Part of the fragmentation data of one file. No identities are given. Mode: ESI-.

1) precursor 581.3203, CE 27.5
(61.987 | 1000)

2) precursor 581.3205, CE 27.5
(61.987 | 1000)

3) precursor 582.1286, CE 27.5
(59.013 | 48)
(113.006 | 1000)
(176.071 | 578)
(320.114 | 53)
(338.124 | 64)
(380.135 | 235)
(458.112 | 300)
(459.116 | 41)

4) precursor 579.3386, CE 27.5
(57.033 | 80)
(59.013 | 825)
(61.987 | 637)
(71.013 | 525)
(72.992 | 125)
(73.028 | 145)
(75.007 | 207)
(83.013 | 79)
(85.028 | 291)
(87.008 | 143)
(89.023 | 149)
(99.008 | 203)
(101.023 | 129)
(113.023 | 297)
(179.055 | 262)
(211.133 | 85)
(267.072 | 455)
(329.233 | 217)
(357.265 | 1000)
(358.269 | 108)
(369.060 | 79)
(519.316 | 167)

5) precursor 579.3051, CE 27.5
(61.987 | 1000)

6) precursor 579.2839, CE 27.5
(61.987 | 153)
(71.012 | 100)
(78.985 | 86)
(79.956 | 143)
(80.964 | 923)
(85.028 | 44)
(94.980 | 236)
(106.980 | 38)
(122.975 | 51)
(125.023 | 40)
(134.975 | 59)
(148.991 | 71)
(152.985 | 73)
(164.986 | 154)
(225.007 | 177)
(281.248 | 50)
(299.043 | 41)
(579.284 | 1000)

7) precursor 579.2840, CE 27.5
(71.013 | 95)
(78.985 | 79)
(79.956 | 128)
(80.964 | 933)
(87.008 | 42)
(94.980 | 228)
(106.979 | 42)
(122.975 | 80)
(125.023 | 43)
(134.975 | 60)
(148.990 | 82)
(152.985 | 111)
(164.986 | 148)
(182.997 | 41)
(225.007 | 209)
(279.233 | 47)
(281.248 | 61)
(299.044 | 38)
(579.284 | 1000)

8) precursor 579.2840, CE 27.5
(71.013 | 70)
(78.985 | 54)
(79.956 | 109)
(80.964 | 718)
(94.980 | 159)
(101.023 | 32)
(106.980 | 36)
(122.975 | 39)
(125.023 | 31)
(134.975 | 45)
(148.990 | 61)
(152.985 | 64)
(164.986 | 122)
(225.007 | 146)
(579.284 | 1000)

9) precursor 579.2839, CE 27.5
(71.012 | 80)
(78.985 | 61)
(79.956 | 115)
(80.964 | 747)
(85.028 | 30)
(94.980 | 179)
(106.980 | 37)
(122.975 | 32)
(125.023 | 37)
(134.975 | 60)
(148.990 | 58)
(152.985 | 72)
(164.985 | 119)
(225.007 | 151)
(299.044 | 39)
(579.284 | 1000)

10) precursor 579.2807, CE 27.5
(59.012 | 1000)

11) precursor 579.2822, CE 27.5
(58.028 | 124)
(59.012 | 180)
(61.987 | 220)
(71.012 | 82)
(115.087 | 72)
(116.049 | 62)
(118.065 | 77)
(119.049 | 148)
(129.102 | 236)
(134.060 | 88)
(155.082 | 204)
(157.097 | 49)
(163.039 | 71)
(180.066 | 276)
(213.139 | 74)
(249.161 | 124)
(257.129 | 90)
(293.151 | 201)
(295.181 | 131)
(354.218 | 63)
(421.176 | 50)
(579.277 | 1000)

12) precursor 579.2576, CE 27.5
(59.012 | 434)
(61.987 | 156)
(72.992 | 78)
(88.987 | 101)
(96.959 | 82)
(99.007 | 88)
(112.987 | 156)
(115.003 | 84)
(142.998 | 103)
(173.008 | 124)
(174.016 | 1000)
(175.024 | 230)
(231.101 | 76)
(295.227 | 108)
(315.194 | 148)
(347.222 | 72)
(425.254 | 124)
(447.238 | 125)
(465.249 | 117)
(483.259 | 116)
(507.260 | 74)
(579.253 | 144)

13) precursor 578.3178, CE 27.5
(61.987 | 1000)

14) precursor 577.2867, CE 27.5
(59.012 | 1000)
(71.013 | 168)
(85.028 | 79)
(101.023 | 98)
(113.023 | 85)
(161.045 | 60)
(517.265 | 195)
(535.276 | 76)

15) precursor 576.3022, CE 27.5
(61.987 | 1000)

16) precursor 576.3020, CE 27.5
(61.987 | 1000)

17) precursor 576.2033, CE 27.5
(61.987 | 139)
(78.958 | 1000)
(80.964 | 96)
(96.959 | 43)
(96.968 | 69)
(99.925 | 46)
(115.920 | 215)
(116.927 | 141)
(152.995 | 58)
(171.006 | 45)
(179.891 | 202)
(180.900 | 129)
(196.894 | 322)
(236.926 | 49)
(402.240 | 44)
(468.160 | 60)
(476.278 | 52)
(485.164 | 66)
(558.194 | 53)
(576.203 | 389)

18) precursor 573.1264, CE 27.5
(109.028 | 283)
(133.028 | 282)
(146.036 | 237)
(149.023 | 257)
(150.031 | 309)
(164.047 | 196)
(165.055 | 344)
(179.070 | 304)
(275.056 | 471)
(299.056 | 407)
(305.066 | 243)
(317.066 | 380)
(327.051 | 385)
(343.045 | 198)
(347.077 | 266)
(351.217 | 279)
(357.062 | 258)
(395.099 | 225)
(437.109 | 329)
(463.088 | 385)
(545.130 | 531)
(573.124 | 1000)

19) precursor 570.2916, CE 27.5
(61.987 | 1000)

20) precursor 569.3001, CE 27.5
(71.013 | 66)
(78.985 | 58)
(79.956 | 97)
(80.964 | 618)
(87.007 | 27)
(94.980 | 152)
(101.023 | 25)
(106.980 | 29)
(122.975 | 29)
(125.023 | 36)
(134.975 | 52)
(148.991 | 65)
(152.985 | 55)
(164.985 | 117)
(225.007 | 167)
(269.248 | 26)
(299.045 | 30)
(569.300 | 1000)

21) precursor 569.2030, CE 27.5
(150.031 | 72)
(162.031 | 894)
(163.035 | 48)
(165.055 | 59)
(177.055 | 1000)
(178.058 | 57)

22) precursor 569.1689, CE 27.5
(61.987 | 70)
(96.959 | 82)
(98.955 | 61)
(99.925 | 321)
(115.919 | 207)
(116.927 | 1000)
(117.928 | 51)
(377.140 | 40)
(396.171 | 46)
(569.169 | 159)

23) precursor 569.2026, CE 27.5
(150.031 | 92)
(162.031 | 947)
(163.035 | 44)
(165.055 | 73)
(177.055 | 1000)
(178.058 | 51)

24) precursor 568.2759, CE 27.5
(61.987 | 1000)

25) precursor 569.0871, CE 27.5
(59.013 | 322)
(61.987 | 92)
(71.012 | 128)
(101.023 | 84)
(111.055 | 85)
(133.028 | 485)
(167.082 | 247)
(175.039 | 95)
(180.996 | 172)
(193.013 | 101)
(199.039 | 85)
(201.019 | 104)
(211.072 | 545)
(285.040 | 952)
(286.044 | 95)
(297.040 | 266)
(311.020 | 354)
(324.026 | 94)
(327.051 | 1000)
(328.053 | 124)
(354.992 | 368)
(357.007 | 377)

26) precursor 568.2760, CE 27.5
(61.987 | 1000)

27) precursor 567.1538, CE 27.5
(61.987 | 44)
(96.959 | 110)
(98.955 | 70)
(99.925 | 505)
(115.920 | 240)
(116.927 | 1000)
(117.928 | 50)
(141.935 | 40)
(375.127 | 58)
(567.153 | 53)

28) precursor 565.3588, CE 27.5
(59.013 | 140)
(253.093 | 139)
(269.248 | 1000)
(270.252 | 83)

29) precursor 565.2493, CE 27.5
(59.012 | 520)
(71.012 | 223)
(73.028 | 79)
(85.028 | 86)
(87.007 | 235)
(89.023 | 62)
(99.008 | 58)
(101.023 | 101)
(113.023 | 51)
(117.018 | 45)
(161.045 | 322)
(179.055 | 1000)
(181.122 | 46)
(199.133 | 63)
(221.066 | 49)
(343.176 | 116)
(361.187 | 277)
(403.196 | 394)
(404.200 | 54)

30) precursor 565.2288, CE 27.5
(59.012 | 295)
(71.012 | 199)
(73.028 | 51)
(85.028 | 114)
(89.023 | 46)
(101.023 | 89)
(113.023 | 92)
(121.028 | 125)
(122.036 | 99)
(147.044 | 59)
(161.060 | 50)
(165.055 | 208)
(179.070 | 68)
(313.144 | 70)
(343.154 | 114)
(346.142 | 68)
(361.165 | 570)
(362.169 | 64)
(505.208 | 1000)
(506.211 | 166)
(523.218 | 478)
(524.222 | 78)

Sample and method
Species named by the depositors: Passiflora edulis
MS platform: Q Exactive
Study: Reference metabolome of Passiflora edulis, several tissues, redundant spectra removed
